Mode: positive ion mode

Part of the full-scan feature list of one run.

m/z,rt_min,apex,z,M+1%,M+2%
563.529,16.24,4.9e1,-,-,-
511.508,16.24,4.2e1,-,-,-
509.474,16.24,2.7e1,-,-,-
111.515,16.24,2.4e1,-,-,-
605.572,16.25,6.4e1,-,-,-
682.644,16.25,4.8e1,-,-,-
549.511,16.25,4.6e1,-,-,-
669.590,16.25,2.6e1,-,-,-
738.703,16.25,2.0e1,-,-,-
529.556,16.25,1.5e1,-,-,-
609.609,16.26,6.8e1,-,-,-
567.563,16.26,6.6e1,-,-,-
591.564,16.26,6.2e1,-,-,-
700.664,16.26,4.4e1,-,-,-
326.882,16.26,1.7e1,-,-,-
145.957,16.26,1.7e1,-,-,-
782.741,16.26,1.2e1,-,-,-
630.580,16.27,6.7e1,-,-,-
338.340,16.27,4.7e1,-,-,-
482.460,16.27,3.9e1,1,51,-
633.141,16.27,3.4e1,-,-,-
685.633,16.27,3.2e1,-,-,-
434.320,16.27,2.6e1,-,-,-
186.148,16.27,1.6e1,-,-,-
574.529,16.28,7.0e1,-,-,-
619.588,16.28,6.5e1,-,-,-
595.583,16.28,6.3e1,-,-,-
642.595,16.28,6.3e1,-,-,-
686.643,16.28,5.2e1,-,-,-
498.502,16.28,4.8e1,-,-,-
535.497,16.28,4.3e1,-,-,-
454.440,16.28,2.1e1,-,-,-
484.483,16.29,4.6e1,-,-,-
611.605,16.29,3.9e1,-,-,-
518.467,16.29,3.4e1,-,-,-
103.956,16.29,3.2e1,-,-,-
511.499,16.29,3.2e1,-,-,-
705.705,16.29,2.7e1,-,-,-
136.021,16.29,2.2e1,-,-,-
635.609,16.30,6.1e1,-,-,-
577.550,16.30,5.6e1,-,-,-
600.541,16.30,5.3e1,-,-,-
637.630,16.30,4.8e1,-,-,-
686.652,16.30,4.7e1,-,-,-
569.583,16.30,4.7e1,-,-,-
718.721,16.30,3.9e1,-,-,-
639.642,16.30,3.9e1,-,-,-
625.645,16.30,3.7e1,-,-,-
597.602,16.30,3.6e1,-,-,-
615.551,16.30,3.6e1,-,-,-
570.464,16.30,2.7e1,-,-,-
283.218,16.30,1.4e1,-,-,-
553.554,16.30,5.6e1,-,-,-
146.983,16.30,5.0e1,-,-,-
651.635,16.30,4.3e1,-,-,-
730.714,16.30,3.1e1,-,-,-
693.693,16.30,3.1e1,-,-,-
545.468,16.30,2.6e1,-,-,-
313.236,16.30,2.3e1,-,-,-
449.369,16.30,1.5e1,-,-,-
149.932,16.30,1.4e1,-,-,-
591.556,16.31,6.9e1,-,-,-
678.669,16.31,6.1e1,-,-,-
652.675,16.31,5.7e1,-,-,-
670.624,16.31,5.4e1,-,-,-
520.489,16.31,4.7e1,-,-,-
629.574,16.31,3.8e1,-,-,-
525.505,16.31,3.6e1,-,-,-
640.568,16.31,3.1e1,-,-,-
557.579,16.31,2.7e1,-,-,-
326.877,16.31,1.4e1,-,-,-
579.563,16.32,6.6e1,-,-,-
639.660,16.32,3.9e1,-,-,-
663.660,16.32,3.6e1,-,-,-
544.475,16.32,2.8e1,-,-,-
102.081,16.32,2.7e1,-,-,-
566.881,16.32,2.7e1,-,-,-
393.296,16.32,2.2e1,-,-,-
713.656,16.32,2.1e1,-,-,-
469.927,16.32,2.0e1,-,-,-
457.342,16.32,1.6e1,-,-,-
406.325,16.33,7.1e1,-,-,-
551.529,16.33,5.9e1,-,-,-
537.510,16.33,5.1e1,-,-,-
561.513,16.33,4.8e1,-,-,-
470.464,16.33,3.1e1,-,-,-
464.415,16.33,2.1e1,-,-,-
341.267,16.33,1.8e1,-,-,-
186.979,16.33,1.3e1,-,-,-
658.616,16.34,6.4e1,-,-,-
688.666,16.34,5.3e1,-,-,-
583.597,16.34,5.1e1,-,-,-
665.661,16.34,3.9e1,-,-,-
679.689,16.34,3.7e1,-,-,-
558.495,16.34,3.4e1,-,-,-
443.330,16.34,2.8e1,-,-,-
407.336,16.34,2.4e1,-,-,-
497.481,16.34,2.2e1,-,-,-
471.317,16.34,2.2e1,-,-,-
609.606,16.35,6.0e1,-,-,-
577.541,16.35,5.7e1,-,-,-
628.573,16.35,5.2e1,-,-,-
702.680,16.35,4.7e1,-,-,-
598.603,16.35,4.6e1,-,-,-
714.676,16.35,3.5e1,-,-,-
663.445,16.35,1.5e1,-,-,-
763.513,16.35,1.0e1,-,-,-
573.504,16.35,3.6e1,-,-,-
355.279,16.35,2.6e1,-,-,-
407.326,16.35,2.6e1,-,-,-
472.493,16.35,2.1e1,-,-,-
438.403,16.35,1.6e1,-,-,-
674.653,16.36,6.4e1,1,63,-
656.614,16.36,5.6e1,-,-,-
496.481,16.36,4.9e1,-,-,-
742.722,16.36,2.4e1,-,-,-
669.596,16.36,2.3e1,-,-,-
458.469,16.36,1.7e1,-,-,-
704.701,16.37,5.0e1,-,-,-
661.625,16.37,4.6e1,-,-,-
575.514,16.37,4.3e1,-,-,-
504.451,16.37,3.1e1,-,-,-
186.153,16.37,2.1e1,-,-,-
516.472,16.37,2.1e1,-,-,-
745.728,16.37,1.6e1,-,-,-
607.593,16.38,6.7e1,-,-,-
617.576,16.38,6.6e1,-,-,-
631.586,16.38,5.1e1,-,-,-
141.986,16.38,1.7e1,-,-,-
357.265,16.38,1.5e1,-,-,-
532.475,16.39,5.3e1,-,-,-
679.672,16.39,3.6e1,-,-,-
480.437,16.39,2.9e1,-,-,-
683.623,16.39,2.3e1,-,-,-
658.626,16.40,6.3e1,-,-,-
637.642,16.40,4.7e1,-,-,-
643.597,16.40,3.6e1,-,-,-
715.668,16.40,2.4e1,-,-,-
575.400,16.40,1.7e1,-,-,-
531.377,16.40,1.6e1,-,-,-
565.548,16.41,6.9e1,-,-,-
690.672,16.41,5.7e1,1,62,-
686.648,16.41,4.2e1,-,-,-
597.614,16.41,3.7e1,-,-,-
492.454,16.41,3.7e1,-,-,-
732.731,16.41,3.2e1,-,-,-
726.676,16.41,2.9e1,-,-,-
313.234,16.41,2.5e1,-,-,-
526.530,16.41,6.9e1,-,-,-
484.481,16.41,4.9e1,-,-,-
635.620,16.41,4.8e1,-,-,-
570.580,16.41,4.1e1,-,-,-
639.646,16.41,3.9e1,-,-,-
609.598,16.42,6.4e1,-,-,-
553.545,16.42,5.6e1,-,-,-
506.470,16.42,3.9e1,-,-,-
535.504,16.42,3.6e1,-,-,-
504.446,16.42,3.1e1,-,-,-
491.425,16.42,1.8e1,-,-,-
663.650,16.43,4.7e1,-,-,-
533.483,16.43,3.2e1,-,-,-
615.559,16.43,3.2e1,-,-,-
712.668,16.43,3.1e1,-,-,-
717.694,16.43,2.9e1,-,-,-
265.962,16.44,6.0e1,-,-,-
573.512,16.44,4.4e1,-,-,-
613.535,16.44,3.4e1,-,-,-
430.283,16.44,2.2e1,-,-,-
136.024,16.44,1.8e1,-,-,-
369.297,16.44,1.7e1,-,-,-
651.650,16.45,4.4e1,-,-,-
684.637,16.45,3.7e1,-,-,-
566.882,16.45,3.1e1,-,-,-
147.934,16.45,1.9e1,-,-,-
652.657,16.46,6.8e1,-,-,-
638.643,16.46,6.7e1,-,-,-
563.524,16.46,5.2e1,-,-,-
645.600,16.46,4.8e1,-,-,-
703.673,16.46,3.5e1,-,-,-
788.594,16.46,2.0e1,-,-,-
443.325,16.46,3.4e1,-,-,-
140.995,16.46,2.5e1,-,-,-
838.830,16.46,1.8e1,-,-,-
454.423,16.46,1.5e1,-,-,-
638.655,16.47,6.5e1,-,-,-
522.491,16.47,6.1e1,-,-,-
603.554,16.47,5.6e1,-,-,-
571.487,16.47,2.7e1,-,-,-
355.282,16.47,2.2e1,-,-,-
512.519,16.48,7.1e1,-,-,-
642.587,16.48,4.8e1,-,-,-
525.513,16.48,4.4e1,-,-,-
498.901,16.48,3.2e1,-,-,-
734.791,16.48,2.9e1,-,-,-
401.938,16.48,2.0e1,-,-,-
750.519,16.48,1.9e1,-,-,-
483.465,16.48,1.9e1,-,-,-
102.075,16.48,1.9e1,-,-,-
282.219,16.48,1.4e1,-,-,-
577.537,16.49,5.4e1,-,-,-
